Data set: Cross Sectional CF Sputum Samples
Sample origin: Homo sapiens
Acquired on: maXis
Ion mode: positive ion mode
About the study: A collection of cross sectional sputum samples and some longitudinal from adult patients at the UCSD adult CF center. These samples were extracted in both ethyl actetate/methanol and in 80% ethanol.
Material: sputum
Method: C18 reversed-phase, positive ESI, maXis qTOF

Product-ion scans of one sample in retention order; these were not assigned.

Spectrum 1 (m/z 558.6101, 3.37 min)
159.0904 | 2676; 188.0690 | 9999; 189.0719 | 2746; 205.0957 | 3545; 211.1457 | 3005; 228.1405 | 1877; 249.1252 | 1948; 422.2405 | 2771; 536.2838 | 2019; 544.7614 | 1948

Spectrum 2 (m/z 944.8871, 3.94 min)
245.1868 | 3049; 367.1894 | 3867; 429.2711 | 5693; 516.2955 | 9999; 697.2783 | 4025; 796.3126 | 3364; 796.3488 | 3742; 797.3517 | 3994; 818.2922 | 2829; 855.8334 | 3364

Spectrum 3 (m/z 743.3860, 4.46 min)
120.0897 | 1323; 185.1668 | 1575; 205.2611 | 1306; 206.1250 | 1323; 211.1470 | 1736; 215.1369 | 9999; 216.1440 | 2040; 283.3544 | 1341; 328.2263 | 1610; 527.2829 | 1341

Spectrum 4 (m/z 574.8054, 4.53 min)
145.0981 | 4753; 173.0970 | 4443; 173.1284 | 9198; 254.1613 | 6850; 294.1408 | 7529; 312.1576 | 5556; 351.7104 | 7963; 373.2410 | 4443; 525.2924 | 6850; 574.7996 | 9999

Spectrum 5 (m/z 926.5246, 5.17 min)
136.0787 | 1522; 187.1033 | 1352; 219.1369 | 3593; 306.0932 | 2262; 524.3248 | 1628; 840.3896 | 1332; 896.9396 | 1332; 922.0053 | 9999; 923.0105 | 7187; 924.0256 | 2876

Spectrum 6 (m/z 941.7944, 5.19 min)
86.0986 | 5605; 176.0652 | 6728; 187.1387 | 5512; 207.1307 | 5327; 227.1269 | 6259; 233.1462 | 9999; 251.1785 | 5703; 267.1135 | 5605; 314.1343 | 5605; 596.9678 | 6259

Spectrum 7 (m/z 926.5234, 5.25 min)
120.0797 | 1622; 144.0822 | 1448; 249.2004 | 1557; 377.1724 | 1514; 798.5144 | 1578; 921.9067 | 1426; 922.0042 | 8202; 922.1726 | 2610; 923.0014 | 9999; 924.0013 | 1360

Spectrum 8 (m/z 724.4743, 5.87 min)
101.0716 | 859; 310.2715 | 835; 311.2853 | 908; 335.3023 | 932; 437.1913 | 9999; 438.1942 | 3535; 439.2002 | 1295; 543.0187 | 823; 546.3452 | 835; 604.1280 | 896

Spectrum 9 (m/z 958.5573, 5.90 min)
197.0398 | 1571; 215.1377 | 9999; 216.1417 | 1976; 218.1423 | 1405; 219.1356 | 1357; 279.1016 | 1452; 437.2167 | 1452; 702.7325 | 1618; 730.1610 | 1333; 770.1657 | 1523

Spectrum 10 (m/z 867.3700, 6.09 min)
201.1237 | 634; 202.8783 | 775; 210.0880 | 745; 370.0560 | 685; 437.1896 | 1924; 453.1692 | 9999; 454.1699 | 1822; 455.1656 | 1500; 638.3380 | 665; 669.4463 | 735

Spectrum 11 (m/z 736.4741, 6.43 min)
115.0720 | 1313; 119.0900 | 1274; 129.1054 | 1980; 169.9831 | 1313; 315.2204 | 1451; 337.0558 | 1333; 437.1948 | 9999; 438.1999 | 2392; 438.9758 | 1412; 439.1915 | 1549

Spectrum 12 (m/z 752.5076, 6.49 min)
121.1030 | 1089; 260.2027 | 1288; 307.0121 | 1273; 337.1037 | 3635; 337.2281 | 1043; 338.1060 | 1104; 338.3017 | 5659; 339.3063 | 2439; 437.1933 | 9999; 438.1927 | 3850
